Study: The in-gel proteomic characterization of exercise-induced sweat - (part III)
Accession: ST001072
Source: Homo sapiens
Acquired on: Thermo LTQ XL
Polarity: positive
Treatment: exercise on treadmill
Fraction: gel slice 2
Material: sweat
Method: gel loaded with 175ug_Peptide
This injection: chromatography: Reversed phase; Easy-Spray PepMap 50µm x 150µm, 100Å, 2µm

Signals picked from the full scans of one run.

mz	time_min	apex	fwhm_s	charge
1646.968	57.71	8.0e3	53	-
1647.774	57.71	7.8e3	49	-
407.205	57.71	5.6e3	41	-
383.168	57.71	4.9e3	45	-
1137.452	57.71	4.8e3	42	-
1113.186	57.82	1.4e4	36	-
1731.073	57.82	1.4e4	42	3
1306.811	57.82	1.4e4	42	-
1103.535	57.82	1.3e4	49	1
1298.556	57.82	1.2e4	41	2
1345.251	57.82	1.0e4	53	3
1819.934	57.82	1.0e4	52	-
1113.585	57.82	9.1e3	44	-
1516.277	57.82	8.7e3	93	-
1421.671	57.82	7.2e3	49	-
1741.075	57.82	6.8e3	66	3
409.220	57.82	5.4e3	74	-
1298.307	57.82	3.6e3	62	-
1579.337	57.97	2.1e4	42	-
1306.309	57.97	2.1e4	42	-
1578.938	57.97	2.1e4	49	1
1579.738	57.97	1.9e4	34	-
841.397	57.97	1.9e4	44	-
1579.536	57.97	1.7e4	44	-
1579.137	57.97	1.6e4	34	-
382.260	57.97	1.5e4	34	-
381.226	57.97	1.5e4	42	-
351.215	57.97	1.4e4	66	-
1647.177	57.97	9.8e3	25	-
397.239	57.97	9.4e3	42	-
534.252	57.97	9.2e3	58	-
383.241	57.97	8.8e3	41	-
1307.063	57.97	8.4e3	42	-
367.210	57.97	8.4e3	42	-
1394.756	57.97	7.8e3	42	-
383.205	57.97	7.3e3	66	-
580.285	57.97	6.2e3	70	-
441.210	57.97	6.0e3	44	-
1045.565	57.97	4.3e3	61	-
1298.807	58.12	1.5e4	49	2
